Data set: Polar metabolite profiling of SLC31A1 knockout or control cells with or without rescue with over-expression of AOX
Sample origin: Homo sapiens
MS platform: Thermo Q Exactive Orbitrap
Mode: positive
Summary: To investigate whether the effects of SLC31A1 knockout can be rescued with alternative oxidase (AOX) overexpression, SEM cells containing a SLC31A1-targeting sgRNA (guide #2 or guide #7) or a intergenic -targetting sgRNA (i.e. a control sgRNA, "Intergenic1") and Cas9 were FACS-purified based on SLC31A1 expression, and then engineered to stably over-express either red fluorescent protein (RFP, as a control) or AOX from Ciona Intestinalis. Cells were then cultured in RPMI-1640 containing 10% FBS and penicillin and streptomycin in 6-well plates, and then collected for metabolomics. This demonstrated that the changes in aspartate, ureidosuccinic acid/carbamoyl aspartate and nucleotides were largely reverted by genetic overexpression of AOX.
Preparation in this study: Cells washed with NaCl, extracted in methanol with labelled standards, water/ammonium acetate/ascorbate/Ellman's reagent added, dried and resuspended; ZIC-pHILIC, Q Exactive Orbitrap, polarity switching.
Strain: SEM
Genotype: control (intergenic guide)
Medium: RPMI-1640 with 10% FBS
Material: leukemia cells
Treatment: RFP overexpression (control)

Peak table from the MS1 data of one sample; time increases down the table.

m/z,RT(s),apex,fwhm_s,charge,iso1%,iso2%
197.045,601,7.2e4,61,-,-,-
233.077,601,6.3e4,36,-,-,-
216.050,601,6.2e4,24,-,-,-
141.066,601,6.0e4,24,-,-,-
452.321,601,5.9e4,135,-,-,-
209.077,601,5.1e4,44,-,-,-
302.107,601,4.7e4,10,-,-,-
129.018,603,2.9e5,27,-,-,-
325.075,603,2.7e5,24,-,-,-
384.076,603,2.6e5,12,-,-,-
757.080,603,1.5e5,12,1,35,-
658.024,603,9.9e4,15,-,-,-
481.098,603,9.5e4,23,-,-,-
407.042,603,8.3e4,15,-,-,-
313.143,603,6.4e4,470,-,-,-
338.107,603,3.9e4,18,-,-,-
277.102,604,2.0e5,14,-,-,-
275.087,604,1.9e5,24,-,-,-
276.118,604,1.2e5,21,-,-,-
208.045,604,8.5e4,79,-,-,-
244.045,604,8.4e4,17,-,-,-
146.980,604,7.9e4,128,-,-,-
444.078,604,7.5e4,11,-,-,-
316.065,604,5.2e4,15,-,-,-
374.107,604,4.5e4,35,-,-,-
153.066,604,4.1e4,13,-,-,-
371.314,604,4.0e4,12,-,-,-
95.060,604,3.9e4,23,-,-,-
291.082,606,2.1e5,15,-,-,-
226.056,606,2.0e5,12,-,-,-
241.031,606,1.4e5,14,-,-,-
190.107,606,1.1e5,375,-,-,-
414.076,606,1.0e5,15,-,-,-
371.059,606,7.7e4,26,-,-,-
422.128,606,6.5e4,47,-,-,-
386.128,606,6.4e4,42,-,-,-
388.086,606,5.4e4,85,-,-,-
290.087,606,5.2e4,59,-,-,-
246.985,606,5.0e4,17,-,-,-
140.126,606,5.0e4,221,-,-,-
721.502,606,4.9e4,41,-,-,-
227.183,606,3.6e4,27,-,-,-
248.076,607,1.1e5,43,-,-,-
381.041,607,1.1e5,30,-,-,-
439.019,607,1.0e5,11,-,-,-
164.055,607,9.2e4,17,-,-,-
318.080,607,7.6e4,23,-,-,-
595.112,607,7.5e4,18,-,-,-
442.098,607,7.1e4,44,-,-,-
234.061,607,5.7e4,27,-,-,-
251.041,607,5.7e4,9,-,-,-
297.060,607,5.1e4,65,-,-,-
195.088,607,4.2e4,454,-,-,-
486.144,607,3.3e4,20,-,-,-
337.087,609,3.3e5,15,1,12,-
444.133,609,2.5e5,65,-,-,-
246.061,609,1.6e5,27,-,-,-
206.066,609,1.0e5,21,-,-,-
295.113,609,9.3e4,32,-,-,-
235.092,609,7.3e4,24,-,-,-
239.066,609,5.7e4,24,-,-,-
160.133,609,4.4e4,23,-,-,-
317.086,609,4.3e4,35,-,-,-
443.080,609,4.2e4,20,-,-,-
567.116,609,3.8e4,13,-,-,-
478.086,609,3.8e4,11,-,-,-
195.076,609,3.1e4,12,-,-,-
358.097,610,2.4e5,26,-,-,-
204.050,610,1.6e5,14,-,-,-
236.076,610,1.0e5,57,-,-,-
405.099,610,6.7e4,50,-,-,-
349.053,610,4.3e4,9,-,-,-
277.139,612,1.0e5,9,-,-,-
203.066,612,8.7e4,27,-,-,-
421.096,612,6.0e4,65,-,-,-
461.015,612,4.4e4,15,-,-,-
129.066,612,3.6e4,147,-,-,-
140.034,612,2.9e4,11,-,-,-
363.052,613,2.7e5,21,-,-,-
264.071,613,1.9e5,20,-,-,-
401.069,613,1.7e5,23,-,-,-
266.087,613,1.6e5,60,-,-,-
353.107,613,1.4e5,30,-,-,-
88.112,613,1.4e5,109,-,-,-
143.154,613,8.7e4,382,-,-,-
262.103,613,6.9e4,30,-,-,-
315.070,613,5.2e4,59,-,-,-
136.112,613,3.8e4,18,-,-,-
170.045,613,3.2e4,21,-,-,-
209.003,615,1.1e5,30,-,-,-
284.098,615,5.3e4,65,-,-,-
255.009,615,3.5e4,12,-,-,-
433.094,616,2.3e5,44,-,-,-
221.077,616,1.7e5,12,-,-,-
335.096,616,1.1e5,51,-,-,-
388.144,616,6.4e4,38,-,-,-
461.091,616,3.7e4,21,-,-,-
241.155,616,3.2e4,18,-,-,-
247.044,616,3.0e4,9,-,-,-
314.108,618,2.5e5,43,-,-,-
430.118,618,5.6e4,109,-,-,-
488.003,618,5.4e4,14,-,-,-
367.094,618,4.4e4,23,-,-,-
544.151,618,3.7e4,26,-,-,-
182.078,618,3.4e4,20,-,-,-
164.103,619,1.7e5,8,-,-,-
390.102,619,1.0e5,62,-,-,-
529.082,619,7.3e4,35,-,-,-
142.026,619,5.0e4,14,-,-,-
150.998,619,3.8e4,14,-,-,-
368.081,619,3.7e4,11,-,-,-
447.053,619,3.7e4,18,-,-,-
445.977,619,3.4e4,23,-,-,-
454.154,619,3.2e4,11,-,-,-
263.076,621,1.7e5,71,-,-,-
482.114,621,8.4e4,20,-,-,-
327.070,621,5.6e4,47,-,-,-
175.090,621,3.7e4,15,-,-,-
240.142,621,3.1e4,18,-,-,-
868.131,622,6.4e4,12,-,-,-
346.039,622,5.7e4,9,-,-,-
402.122,622,5.3e4,14,-,-,-
460.109,622,4.0e4,24,-,-,-
304.102,624,5.0e4,12,-,-,-
112.050,624,5.0e4,18,-,-,-
340.122,624,4.1e4,14,-,-,-
405.113,624,3.7e4,12,-,-,-
442.118,625,1.7e5,69,-,-,-
463.071,625,1.6e5,18,-,-,-
357.055,625,7.0e4,9,-,-,-
494.113,625,3.9e4,12,-,-,-
467.100,625,3.4e4,12,-,-,-
482.149,625,2.7e4,14,-,-,-
319.063,627,3.0e5,46,-,-,-
431.078,627,2.0e5,37,1,23,-
347.071,627,1.4e5,30,-,-,-
408.112,627,1.2e5,74,-,-,-
338.074,627,1.0e5,18,-,-,-
489.085,627,1.0e5,18,-,-,-
248.087,627,8.2e4,14,-,-,-
369.053,627,5.2e4,6,-,-,-
485.053,627,5.1e4,15,-,-,-
281.026,627,5.0e4,11,-,-,-
290.146,627,4.9e4,9,-,-,-
445.058,627,4.1e4,15,-,-,-
322.112,627,3.8e4,11,-,-,-
128.071,627,3.2e4,29,-,-,-
317.047,628,1.8e5,30,-,-,-
484.129,628,1.1e5,35,-,-,-
540.156,628,6.4e4,26,-,-,-
245.027,628,5.4e4,18,-,-,-
429.062,628,4.5e4,64,-,-,-
545.112,628,4.4e4,24,-,-,-
132.102,628,4.3e4,98,-,-,-
295.084,628,4.0e4,26,-,-,-
179.064,628,3.5e4,20,-,-,-
223.075,630,3.1e5,14,-,-,-
345.041,630,2.3e5,14,-,-,-
447.074,630,1.2e5,96,-,-,-
363.032,630,9.4e4,17,-,-,-
440.102,630,8.2e4,40,-,-,-
164.128,630,7.9e4,38,-,-,-
453.086,630,6.0e4,21,-,-,-
618.146,630,5.7e4,17,-,-,-
165.114,630,5.6e4,179,-,-,-
141.066,630,3.9e4,282,-,-,-
285.093,630,3.1e4,11,-,-,-
391.048,630,3.1e4,8,-,-,-
186.197,630,2.6e4,15,-,-,-
370.133,632,1.7e5,15,-,-,-
384.112,632,4.8e4,104,-,-,-
232.043,632,4.8e4,56,-,-,-
323.060,632,4.6e4,20,-,-,-
438.122,632,4.0e4,49,-,-,-
262.139,632,3.7e4,9,-,-,-
443.121,632,3.6e4,12,-,-,-
460.077,632,3.6e4,12,-,-,-
464.138,632,3.6e4,11,-,-,-
158.081,632,3.6e4,17,-,-,-
383.128,632,3.5e4,9,-,-,-
468.133,632,3.1e4,15,-,-,-
169.049,632,3.0e4,9,-,-,-
294.082,633,2.9e5,67,-,-,-
227.055,633,2.8e5,15,-,-,-
289.054,633,2.3e5,32,-,-,-
259.045,633,1.9e5,27,-,-,-
184.049,633,1.6e5,15,-,-,-
274.056,633,1.6e5,23,-,-,-
415.084,633,1.5e5,17,-,-,-
389.070,633,1.1e5,73,-,-,-
598.141,633,4.3e4,23,-,-,-
311.178,633,3.1e4,15,-,-,-
340.086,635,2.7e5,27,-,-,-
305.049,635,2.5e5,26,-,-,-
304.065,635,2.0e5,61,-,-,-
312.092,635,1.8e5,41,-,-,-
301.053,635,1.8e5,20,-,-,-
276.071,635,1.5e5,64,-,-,-
200.056,635,9.4e4,17,-,-,-
261.072,635,8.2e4,15,-,-,-
